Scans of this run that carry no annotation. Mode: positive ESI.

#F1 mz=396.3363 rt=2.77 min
358.8581	0.43
339.2172	0.39
337.2134	0.37
316.1219	0.33
281.1065	0.35
270.1280	0.43
263.0491	0.34
257.0432	1.00
251.0825	0.38
245.0538	0.41
233.0710	0.47
207.0517	0.79
205.0053	0.46
203.0076	0.35

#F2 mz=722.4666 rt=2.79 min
720.4282	1.00
637.7147	0.06
495.1868	0.06
388.0856	0.07
181.0540	0.07
100.1090	0.07

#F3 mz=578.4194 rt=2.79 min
576.3887	1.00
561.3990	0.29
560.3954	0.67
435.2725	0.21
398.3395	0.29
273.2205	0.23
256.2177	0.17
255.2133	0.73
253.1876	0.20
199.1515	0.12
161.1311	0.30
133.0880	0.23
124.1123	0.15
97.0287	0.12

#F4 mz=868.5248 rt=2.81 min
868.5042	1.00

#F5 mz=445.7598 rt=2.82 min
428.3155	0.05
400.3478	0.05
399.3445	0.35
398.3410	1.00
98.0944	0.05

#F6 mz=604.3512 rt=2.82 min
602.3328	0.30
601.8255	0.37
601.3393	0.38
399.3460	0.27
398.3449	1.00
388.6851	0.21
339.2218	0.20
309.1948	0.21
239.1457	0.19
177.1106	0.79
166.0937	0.24
144.0776	0.19
133.0843	0.78
89.0598	0.37

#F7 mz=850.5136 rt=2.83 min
850.4927	1.00

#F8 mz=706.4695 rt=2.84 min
704.4376	1.00
704.2328	0.04
657.3270	0.04
644.0260	0.04
622.0491	0.05
602.0530	0.05
602.0100	0.07
414.1279	0.04
375.1635	0.04
331.0741	0.04
299.1406	0.04
221.0829	0.07
180.0985	0.12
111.0426	0.04

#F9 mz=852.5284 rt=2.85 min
850.4928	1.00

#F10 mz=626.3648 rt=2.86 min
624.3419	0.04
624.0345	0.35
623.8443	0.09
623.3351	0.07
623.0327	1.00
622.0312	0.06
559.0192	0.04
541.0129	0.12
188.1023	0.06
177.1129	0.12
166.0893	0.06
144.0768	0.08
133.0847	0.17
89.0584	0.04

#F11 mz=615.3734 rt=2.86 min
567.2940	0.05
398.3393	0.07
375.1983	0.07
331.1770	0.07
287.1440	0.05
283.1744	0.14
221.1407	0.16
178.1139	0.08
177.1126	0.49
144.0778	0.06
134.0851	0.07
133.0852	1.00
117.0896	0.06
89.0588	0.22

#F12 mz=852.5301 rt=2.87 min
850.4927	1.00

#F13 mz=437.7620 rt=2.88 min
419.1842	0.08
399.3486	0.48
398.3449	1.00
388.9632	0.09
381.3376	0.07
357.2224	0.07
339.2226	0.19
237.0434	0.08
187.1476	0.07
179.0225	0.08
158.0581	0.07
157.0823	0.07
151.0393	0.14
98.0947	0.13

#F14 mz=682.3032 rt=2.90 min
623.2130	0.05
222.0846	0.13
221.0811	1.00
208.0687	0.04
207.0652	0.32
179.0706	0.10
177.0559	0.04
175.0388	0.04
147.0438	0.09

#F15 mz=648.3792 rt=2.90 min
646.3555	0.26
645.8569	0.45
645.3478	0.30
419.2179	0.14
283.1778	0.26
240.1198	0.14
221.1431	0.12
210.1166	0.15
188.1045	0.35
177.1119	0.72
166.0901	0.20
144.0773	0.21
133.0854	1.00
89.0571	0.13

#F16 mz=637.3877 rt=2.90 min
602.0215	0.10
569.3180	0.09
419.2207	0.07
287.1491	0.07
283.1735	0.23
243.1225	0.07
221.1388	0.21
199.0933	0.09
177.1117	0.90
144.0764	0.09
133.0858	1.00
131.0692	0.07
102.0697	0.07
89.0587	0.26

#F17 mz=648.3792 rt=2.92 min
646.3575	0.33
645.8568	0.72
645.3571	0.65
221.1389	0.28
210.1132	0.19
188.1035	0.44
177.1127	0.85
166.0903	0.26
144.0775	0.44
133.0849	1.00
89.0593	0.24

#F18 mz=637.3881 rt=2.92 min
611.3330	0.06
523.2736	0.06
435.2164	0.06
283.1765	0.14
265.1681	0.07
221.1379	0.29
177.1124	0.68
175.0967	0.06
166.0876	0.09
144.0756	0.14
133.0860	1.00
131.0688	0.06
89.0590	0.24
87.0433	0.05

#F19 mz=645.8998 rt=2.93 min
644.0016	0.13
523.2730	0.10
283.1772	0.19
243.1202	0.10
221.1387	0.45
210.1177	0.13
188.1019	0.29
178.1190	0.15
177.1129	1.00
175.0950	0.11
166.0903	0.34
144.0774	0.34
133.0852	0.99
89.0587	0.23

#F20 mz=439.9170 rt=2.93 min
339.2293	0.24
321.1211	0.44
277.0976	0.95
251.0815	1.00
233.0701	0.43
207.0551	1.00
196.0809	0.21
189.0393	0.21
181.0352	0.45
177.1101	0.49
174.0726	0.18
163.0267	0.21
133.0869	0.35
123.0413	0.19

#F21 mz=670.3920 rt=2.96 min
668.3698	0.39
667.8687	0.68
667.3693	0.61
221.1393	0.28
188.1041	0.27
177.1115	0.65
166.0895	0.30
144.0768	0.63
133.0856	1.00
89.0599	0.21

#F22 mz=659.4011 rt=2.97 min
655.3524	0.07
437.2388	0.07
419.2253	0.07
375.1988	0.07
331.1746	0.07
283.1752	0.25
221.1386	0.26
178.1172	0.07
177.1120	0.90
166.0897	0.10
144.0776	0.20
133.0858	1.00
131.0700	0.08
89.0589	0.31

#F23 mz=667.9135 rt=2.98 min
657.3738	0.12
633.3005	0.10
622.0291	0.11
283.1746	0.13
221.1354	0.22
210.1158	0.17
188.1037	0.24
178.1149	0.09
177.1114	0.65
175.0952	0.07
166.0910	0.28
144.0767	0.41
133.0854	1.00
89.0591	0.22

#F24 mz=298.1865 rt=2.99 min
286.1634	0.21
285.1593	1.00
272.1503	0.35
225.1403	0.26
213.1400	0.38
212.1302	0.33
211.1234	0.42
198.1156	0.35
180.1018	0.26
178.0872	0.25
166.0871	0.49
160.0783	0.22
152.0696	0.40
124.0741	0.19

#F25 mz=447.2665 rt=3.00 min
430.3306	0.40
428.3162	0.11
325.1494	0.13
324.1452	1.00
324.1040	0.14
273.2210	0.34
265.1327	0.13
179.0963	0.14
177.1119	0.20
133.0858	0.52
120.0784	0.11
102.0683	0.19
89.0576	0.33
87.0440	0.16

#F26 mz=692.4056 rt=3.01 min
690.3865	0.41
689.8831	0.66
689.3826	0.69
221.1382	0.31
188.1041	0.35
177.1120	0.70
166.0906	0.34
144.0767	0.65
133.0855	1.00
89.0584	0.20

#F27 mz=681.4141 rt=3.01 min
523.2731	0.06
283.1766	0.16
239.1509	0.07
221.1384	0.29
221.0819	0.07
188.1046	0.11
177.1125	0.75
175.0949	0.07
166.0891	0.10
144.0770	0.26
134.0898	0.07
133.0852	1.00
131.0689	0.08
89.0588	0.19

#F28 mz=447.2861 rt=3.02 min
431.3328	0.12
430.3336	0.49
325.1491	0.07
324.1465	0.20
239.1476	0.09
179.0954	0.11
177.1119	0.39
159.1024	0.10
134.0929	0.08
133.0850	1.00
131.0665	0.09
128.0723	0.06
89.0592	0.42
87.0427	0.11

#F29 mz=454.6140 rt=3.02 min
437.2354	0.27
435.2183	0.07
394.2189	0.06
393.2104	0.26
349.1850	0.29
305.1590	0.11
243.1198	0.07
221.1396	0.18
177.1120	0.44
133.0856	1.00
131.0678	0.07
102.0652	0.09
89.0582	0.36
87.0456	0.07

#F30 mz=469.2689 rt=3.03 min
467.2502	0.35
321.1198	0.28
277.0959	1.00
251.0818	0.98
233.0707	0.61
218.0991	0.21
207.0552	0.58
196.0880	0.32
189.0425	0.19
181.0382	0.27
177.1120	0.62
163.0262	0.25
133.0857	0.90
89.0591	0.43

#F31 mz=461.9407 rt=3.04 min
437.2413	0.14
331.1678	0.14
283.1802	0.14
277.1020	0.22
251.0821	0.30
243.1201	0.13
233.0739	0.20
221.1397	0.36
177.1115	0.69
175.0965	0.15
139.0514	0.18
134.0860	0.16
133.0861	1.00
89.0585	0.30

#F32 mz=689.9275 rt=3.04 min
602.0297	0.16
540.0157	0.14
430.3290	0.16
283.1784	0.19
232.1252	0.11
221.1405	0.21
210.1152	0.11
188.1057	0.13
177.1113	0.89
175.0945	0.13
144.0747	0.17
134.0912	0.17
133.0862	1.00
89.0580	0.26

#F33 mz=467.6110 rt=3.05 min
437.2407	0.42
393.2067	0.38
375.1977	0.22
349.1815	0.37
277.0975	0.23
251.0803	0.31
233.1562	0.17
207.0555	0.25
187.1507	0.23
177.1122	0.56
173.1313	0.23
159.1065	0.17
133.0853	1.00
89.0578	0.45

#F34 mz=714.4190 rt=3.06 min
712.3981	0.41
711.8960	0.59
711.3930	0.77
221.1383	0.26
188.1044	0.34
177.1124	0.86
166.0902	0.47
144.0762	0.68
133.0849	1.00

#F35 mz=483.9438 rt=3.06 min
482.2614	0.99
481.9262	1.00
277.0967	0.27
251.0812	0.37
240.1131	0.12
233.0708	0.22
221.1398	0.11
218.0988	0.12
207.0558	0.22
196.0882	0.13
177.1131	0.27
174.0719	0.15
144.0764	0.11
133.0858	0.43

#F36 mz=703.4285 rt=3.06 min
701.3839	0.05
569.3145	0.05
283.1746	0.15
221.1388	0.26
199.0930	0.06
188.1024	0.09
178.1140	0.06
177.1124	0.59
175.0959	0.06
166.0922	0.08
144.0759	0.16
134.0892	0.07
133.0854	1.00
89.0589	0.24

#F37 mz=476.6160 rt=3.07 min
435.2197	0.10
283.1749	0.12
277.0988	0.12
251.0805	0.21
221.1390	0.31
207.0553	0.14
196.0871	0.15
188.1028	0.11
177.1121	0.74
174.0738	0.24
152.0608	0.15
144.0766	0.10
133.0848	1.00
89.0593	0.36

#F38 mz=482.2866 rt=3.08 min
277.0967	0.58
251.0794	0.84
240.1096	0.21
233.0688	0.23
221.1391	0.30
218.1008	0.43
207.0538	0.53
196.0865	0.29
181.0387	0.18
177.1135	0.56
174.0712	0.30
161.0642	0.18
133.0852	1.00
89.0588	0.36

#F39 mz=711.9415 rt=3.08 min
569.3145	0.08
331.1792	0.06
283.1744	0.13
265.1635	0.07
221.1401	0.24
188.1033	0.22
178.1174	0.07
177.1119	0.70
166.0906	0.17
144.0767	0.16
134.0872	0.08
133.0859	1.00
113.0590	0.08
89.0592	0.26

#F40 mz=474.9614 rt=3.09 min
331.1740	0.11
277.0957	0.08
251.0851	0.12
239.1493	0.13
221.1415	0.13
207.0549	0.08
189.0385	0.07
177.1126	0.35
152.0594	0.08
134.0875	0.11
133.0857	1.00
115.0754	0.07
102.0670	0.09
89.0604	0.40

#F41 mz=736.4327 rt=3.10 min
734.4120	0.30
733.9114	0.57
733.4096	0.79
221.1399	0.20
188.1030	0.42
177.1130	0.70
166.0900	0.53
144.0771	0.61
133.0856	1.00
89.0590	0.37

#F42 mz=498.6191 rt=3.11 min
496.9356	1.00
496.6019	0.95
277.0958	0.22
251.0811	0.27
240.1134	0.10
233.0711	0.11
218.1006	0.11
207.0551	0.20
196.0883	0.12
177.1123	0.31
166.0900	0.11
147.0383	0.12
144.0761	0.18
133.0856	0.42

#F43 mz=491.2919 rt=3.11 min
481.2632	0.13
437.2354	0.13
283.1726	0.16
251.0808	0.15
221.1395	0.23
207.0555	0.12
196.0876	0.16
188.1016	0.15
177.1129	0.87
174.0742	0.23
166.0901	0.16
144.0756	0.24
133.0852	1.00
89.0592	0.32

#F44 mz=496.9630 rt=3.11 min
277.0974	0.62
251.0806	0.96
240.1129	0.39
233.0697	0.54
218.1001	0.31
207.0553	0.45
196.0853	0.41
177.1118	1.00
174.0717	0.56
147.0375	0.42
144.0753	0.42
138.0326	0.38
133.0848	0.98
89.0588	0.30

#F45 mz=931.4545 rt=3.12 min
640.3447	0.38
639.3395	1.00
622.3310	0.18
621.3295	0.54
457.2838	0.17
440.2620	0.11
439.2725	0.23
294.1884	0.10
293.1862	0.62
293.1017	0.22
291.1706	0.29
222.1130	0.53
219.1497	0.44
147.0435	0.21

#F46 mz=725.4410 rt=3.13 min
701.3840	0.09
463.2601	0.10
331.1675	0.09
283.1790	0.24
265.1634	0.10
221.1382	0.29
199.0951	0.11
188.0993	0.09
178.1177	0.09
177.1131	1.00
134.0907	0.12
133.0858	0.86
122.0658	0.09
89.0605	0.19

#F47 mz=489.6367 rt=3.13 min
283.1770	0.08
239.1519	0.07
221.1402	0.09
178.1184	0.06
177.1132	0.53
159.1029	0.07
134.0876	0.08
133.0855	1.00
131.0689	0.07
117.0906	0.06
113.0589	0.08
102.0673	0.08
89.0583	0.37
87.0436	0.09

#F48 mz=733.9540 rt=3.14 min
283.1714	0.10
265.1657	0.11
221.1380	0.12
177.1130	0.66
175.1006	0.06
168.1074	0.05
155.0987	0.06
146.0947	0.06
133.0856	1.00
124.0805	0.06
117.0909	0.07
102.0665	0.09
89.0576	0.13
87.0420	0.06

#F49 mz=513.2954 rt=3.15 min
511.6135	0.95
511.2778	1.00
277.0977	0.16
251.0812	0.22
240.1148	0.08
233.0694	0.08
221.1382	0.10
218.0994	0.08
207.0537	0.15
177.1122	0.28
166.0903	0.08
144.0767	0.17
133.0856	0.34
89.0581	0.09

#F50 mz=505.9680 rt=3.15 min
375.2020	0.11
283.1755	0.12
221.1401	0.27
199.0941	0.12
196.0853	0.21
188.1032	0.14
177.1125	0.84
174.0716	0.16
166.0902	0.24
152.0593	0.12
144.0764	0.35
139.0526	0.14
133.0859	1.00
89.0592	0.28

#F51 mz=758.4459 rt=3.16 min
756.4215	0.39
755.9246	0.63
755.4199	0.54
283.1783	0.21
221.1400	0.41
210.1172	0.19
188.1044	0.57
177.1121	0.74
166.0876	0.45
144.0764	0.70
133.0852	1.00
89.0589	0.27

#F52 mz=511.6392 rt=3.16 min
277.0964	0.34
251.0815	0.71
233.0713	0.19
221.1398	0.23
207.0535	0.32
195.1022	0.19
188.1029	0.30
177.1120	0.70
166.0925	0.30
160.0460	0.21
147.0393	0.22
144.0758	0.22
133.0854	1.00
89.0589	0.25

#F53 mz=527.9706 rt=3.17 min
526.2886	1.00
525.9526	0.87
277.0956	0.12
251.0803	0.15
233.0669	0.09
221.1380	0.10
210.1175	0.08
207.0564	0.10
188.1031	0.12
177.1118	0.32
166.0907	0.14
144.0761	0.16
133.0863	0.35
89.0569	0.07

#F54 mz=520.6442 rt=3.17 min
481.2634	0.13
479.2503	0.13
283.1761	0.16
221.1387	0.35
199.0943	0.13
196.0863	0.13
188.1047	0.23
177.1124	0.81
174.0737	0.17
166.0910	0.32
152.0601	0.15
144.0759	0.25
133.0851	1.00
89.0593	0.31

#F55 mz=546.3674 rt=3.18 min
529.3484	0.13
528.3458	0.36
511.3367	0.15
510.3341	0.47
493.3273	0.16
492.3243	0.45
446.3179	0.06
337.2536	0.17
319.2427	0.06
277.0969	0.04
251.0805	0.06
157.0793	0.07
156.0768	1.00
110.0704	0.27

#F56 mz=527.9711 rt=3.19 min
526.2888	1.00
525.9534	0.93
277.0967	0.13
251.0802	0.19
233.0713	0.09
207.0553	0.11
188.1043	0.12
177.1123	0.34
174.0733	0.08
166.0911	0.14
147.0391	0.08
144.0769	0.20
133.0855	0.37
89.0581	0.11

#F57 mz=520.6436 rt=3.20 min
481.2655	0.12
283.1766	0.16
277.0958	0.14
221.1397	0.26
196.0865	0.12
188.1048	0.20
177.1115	0.89
174.0729	0.16
166.0911	0.22
152.0586	0.12
144.0772	0.30
139.0518	0.12
133.0851	1.00
89.0586	0.34

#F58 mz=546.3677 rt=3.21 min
529.3468	0.14
528.3445	0.31
511.3368	0.15
510.3356	0.43
493.3263	0.16
492.3235	0.44
446.3170	0.06
338.2530	0.06
337.2536	0.16
319.2423	0.08
251.0834	0.13
207.0537	0.08
156.0770	1.00
110.0709	0.28

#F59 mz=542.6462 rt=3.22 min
540.9637	0.93
540.6296	1.00
277.0960	0.07
251.0812	0.09
233.0706	0.07
221.1395	0.10
210.1176	0.07
207.0553	0.08
188.1032	0.14
177.1122	0.23
166.0901	0.13
144.0767	0.19
133.0868	0.26
89.0601	0.07

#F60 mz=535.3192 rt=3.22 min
525.2905	0.15
437.2385	0.12
283.1754	0.13
221.1396	0.24
210.1161	0.11
196.0873	0.18
188.1030	0.21
177.1126	0.79
174.0733	0.14
166.0896	0.29
152.0597	0.11
144.0771	0.47
133.0855	1.00
89.0589	0.25

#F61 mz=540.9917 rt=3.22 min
526.2895	0.23
525.9557	0.21
277.0988	0.29
251.0818	0.25
221.1397	0.28
210.1174	0.21
196.0876	0.19
188.1043	0.45
177.1132	0.95
166.0910	0.44
147.0383	0.25
144.0781	0.59
133.0856	1.00
89.0594	0.30

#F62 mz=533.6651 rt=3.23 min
525.2872	0.12
437.2353	0.10
375.2010	0.09
283.1781	0.14
221.1392	0.24
196.0880	0.12
188.1027	0.20
177.1120	0.71
174.0726	0.15
166.0905	0.23
152.0596	0.12
144.0771	0.32
133.0859	1.00
89.0595	0.24

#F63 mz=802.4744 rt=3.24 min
800.4502	0.13
799.9456	0.31
799.4470	0.41
283.1779	0.21
265.1658	0.12
232.1287	0.14
221.1402	0.20
210.1155	0.21
188.1051	0.28
177.1129	0.36
166.0914	0.37
144.0777	0.47
133.0857	1.00
89.0582	0.28

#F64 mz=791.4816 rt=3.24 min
701.4034	0.10
567.3055	0.13
327.2049	0.10
283.1756	0.13
239.1516	0.10
221.1392	0.24
188.1079	0.12
177.1111	0.84
144.0764	0.17
134.0893	0.16
133.0868	1.00
117.0923	0.19
89.0597	0.37
87.0429	0.15

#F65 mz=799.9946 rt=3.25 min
309.1831	0.12
283.1748	0.19
254.1481	0.13
221.1384	0.57
210.1165	0.12
199.0970	0.13
188.1029	0.24
177.1116	0.88
175.0981	0.20
166.0872	0.23
144.0780	0.23
133.0858	1.00
131.0707	0.17
89.0602	0.24

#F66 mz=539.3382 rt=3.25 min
525.2904	0.13
481.2640	0.14
437.2371	0.14
393.2105	0.13
349.1859	0.08
283.1739	0.09
221.1397	0.20
188.1037	0.08
177.1126	0.62
134.0886	0.09
133.0858	1.00
124.0801	0.09
102.0674	0.23
89.0593	0.27

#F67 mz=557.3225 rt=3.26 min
555.6379	1.00
555.3049	0.97
277.0973	0.09
251.0820	0.09
221.1406	0.09
210.1184	0.08
188.1031	0.14
177.1123	0.25
166.0904	0.14
160.0471	0.06
144.0770	0.21
133.0853	0.34
89.0592	0.10

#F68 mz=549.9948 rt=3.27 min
481.2655	0.11
283.1763	0.11
232.1309	0.11
221.1401	0.31
210.1159	0.10
196.0876	0.11
188.1053	0.20
177.1126	0.93
174.0726	0.12
166.0907	0.30
152.0607	0.11
144.0776	0.42
133.0853	1.00
89.0595	0.26

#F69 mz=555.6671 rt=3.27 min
277.0958	0.18
251.0838	0.22
233.0703	0.17
221.1386	0.34
210.1162	0.16
188.1040	0.36
177.1123	1.00
166.0907	0.38
144.0770	0.49
133.0853	0.98
89.0592	0.27

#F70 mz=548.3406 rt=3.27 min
525.2938	0.09
437.2373	0.08
375.2020	0.07
283.1761	0.12
221.1389	0.23
188.1034	0.19
178.1152	0.08
177.1130	0.71
174.0742	0.13
166.0915	0.20
144.0764	0.25
133.0853	1.00
102.0686	0.12
89.0594	0.30

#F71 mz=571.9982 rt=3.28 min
570.3145	1.00
569.9799	0.83
277.0968	0.06
251.0812	0.05
233.0706	0.06
232.1302	0.06
221.1377	0.10
210.1166	0.08
188.1036	0.18
177.1131	0.28
166.0905	0.19
144.0770	0.26
133.0852	0.28
89.0598	0.08

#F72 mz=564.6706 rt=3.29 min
525.2904	0.13
375.2014	0.11
283.1766	0.17
221.1381	0.30
210.1174	0.16
188.1033	0.37
177.1125	0.86
175.0951	0.11
174.0723	0.12
166.0908	0.41
152.0605	0.12
144.0772	0.52
133.0857	1.00
89.0590	0.25

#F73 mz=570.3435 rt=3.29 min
251.0807	0.20
232.1286	0.21
221.1405	0.26
210.1173	0.27
188.1043	0.51
177.1123	0.97
166.0909	0.59
144.0771	0.75
133.0857	1.00
89.0594	0.28

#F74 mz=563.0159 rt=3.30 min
479.2486	0.08
437.2373	0.08
375.2020	0.08
283.1784	0.14
221.1409	0.24
210.1175	0.16
196.0865	0.10
188.1039	0.28
177.1129	0.85
174.0732	0.11
166.0906	0.31
144.0772	0.41
133.0857	1.00
89.0586	0.25

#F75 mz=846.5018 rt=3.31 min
844.5004	0.23
843.9755	0.49
843.4580	0.30
833.4792	0.22
622.0338	0.17
232.1305	0.27
221.1388	0.42
210.1168	0.35
188.1014	0.44
177.1116	1.00
166.0915	0.47
144.0772	0.60
133.0858	0.97
89.0590	0.33

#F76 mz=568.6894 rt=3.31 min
283.1763	0.11
277.0973	0.13
251.0810	0.13
221.1381	0.33
210.1169	0.17
196.0873	0.11
188.1045	0.27
182.0580	0.13
177.1131	0.80
166.0914	0.26
144.0773	0.43
133.0853	1.00
102.0667	0.14
89.0577	0.22

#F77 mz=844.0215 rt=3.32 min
265.1654	0.09
239.1483	0.08
221.1387	0.22
188.1049	0.16
177.1134	0.62
166.0917	0.09
159.1130	0.09
146.0952	0.10
144.0758	0.15
134.0934	0.10
133.0858	1.00
131.0684	0.11
117.0910	0.11
89.0586	0.18

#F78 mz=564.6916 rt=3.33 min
239.1498	0.05
221.1401	0.08
177.1130	0.48
159.1017	0.04
134.0885	0.06
133.0861	1.00
131.0700	0.07
124.0807	0.13
117.0896	0.07
113.0591	0.05
111.0739	0.05
102.0677	0.23
89.0593	0.43
87.0435	0.09

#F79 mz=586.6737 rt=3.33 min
584.9901	0.90
584.6561	1.00
232.1316	0.08
221.1392	0.12
210.1163	0.10
188.1036	0.19
177.1131	0.36
166.0910	0.23
144.0776	0.27
133.0853	0.36
89.0603	0.11

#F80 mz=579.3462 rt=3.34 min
569.3165	0.11
525.2906	0.08
283.1775	0.13
232.1295	0.09
221.1412	0.27
210.1171	0.15
199.0951	0.09
188.1030	0.25
177.1124	0.76
174.0734	0.13
166.0905	0.28
144.0766	0.46
133.0858	1.00
89.0595	0.22

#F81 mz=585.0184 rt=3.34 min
569.3200	0.11
481.2655	0.10
393.2166	0.11
283.1797	0.11
277.0984	0.10
221.1400	0.26
210.1179	0.22
188.1048	0.26
177.1123	0.65
166.0909	0.46
144.0766	0.54
133.0857	1.00
89.0597	0.21

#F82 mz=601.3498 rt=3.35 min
599.6655	1.00
599.3317	1.00
584.6582	0.07
251.0808	0.09
221.1407	0.14
210.1186	0.13
188.1037	0.27
177.1121	0.40
166.0900	0.27
144.0770	0.25
133.0863	0.43
89.0591	0.12

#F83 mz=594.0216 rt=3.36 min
569.3148	0.10
283.1768	0.17
232.1311	0.14
221.1398	0.28
210.1170	0.19
199.0938	0.10
196.0867	0.10
188.1039	0.42
177.1125	0.88
174.0742	0.11
166.0905	0.39
144.0769	0.49
133.0858	1.00
89.0590	0.25

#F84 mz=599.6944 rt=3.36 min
232.1319	0.17
221.1391	0.30
210.1172	0.31
188.1046	0.54
182.0603	0.13
177.1126	0.81
166.0903	0.54
144.0775	0.76
133.0857	1.00
89.0597	0.30

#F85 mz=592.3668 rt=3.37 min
569.3200	0.08
287.1499	0.08
283.1782	0.16
221.1396	0.26
210.1159	0.11
196.0854	0.09
188.1042	0.25
177.1127	0.67
175.0950	0.09
166.0902	0.29
152.0585	0.08
144.0768	0.43
133.0855	1.00
89.0593	0.23

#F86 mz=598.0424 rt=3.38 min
569.3204	0.15
283.1769	0.17
277.0941	0.14
251.0829	0.12
232.1294	0.18
221.1394	0.23
210.1197	0.19
188.1037	0.33
177.1126	1.00
166.0911	0.36
160.0456	0.11
144.0766	0.34
133.0856	0.90
89.0593	0.30

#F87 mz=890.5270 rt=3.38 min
890.5167	1.00
309.1924	0.06
283.1725	0.07
263.0733	0.06
232.1300	0.07
223.1349	0.06
221.1325	0.13
188.1094	0.09
177.1139	0.36
146.0949	0.07
133.0847	0.42
131.0695	0.09
89.0581	0.11
85.0292	0.07

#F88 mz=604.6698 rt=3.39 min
602.0011	0.22
601.6736	0.25
601.3347	0.19
569.3170	0.15
525.2915	0.17
481.2635	0.18
437.2381	0.18
283.1781	0.16
221.1400	0.21
188.1040	0.19
177.1118	0.75
144.0766	0.17
133.0854	1.00
89.0585	0.22

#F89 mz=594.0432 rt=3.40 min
283.1774	0.05
239.1519	0.05
221.1390	0.08
177.1125	0.41
146.0938	0.06
134.0891	0.05
133.0855	1.00
131.0690	0.06
124.0809	0.08
117.0906	0.06
111.0722	0.05
102.0674	0.15
89.0589	0.31
87.0423	0.08

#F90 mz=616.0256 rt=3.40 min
614.3432	1.00
614.0106	0.78
283.1759	0.09
232.1303	0.16
221.1391	0.12
210.1173	0.16
188.1060	0.27
177.1130	0.46
166.0910	0.30
144.0778	0.40
133.0861	0.70
89.0583	0.13

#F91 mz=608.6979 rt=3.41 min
283.1750	0.16
232.1299	0.11
221.1404	0.39
199.0945	0.11
188.1026	0.19
177.1125	0.68
175.0968	0.11
174.0737	0.12
166.0903	0.19
144.0768	0.29
134.0889	0.09
133.0858	1.00
102.0670	0.15
89.0593	0.35

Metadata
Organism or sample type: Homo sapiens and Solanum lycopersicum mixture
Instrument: maXis
Sample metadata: serum percent: 0; material: mixture of human serum (NIST SRM 1950), human fecal extracts and tomato seedling extract; extract: 70/30 methanol/water, SPE Oasis HLB
Data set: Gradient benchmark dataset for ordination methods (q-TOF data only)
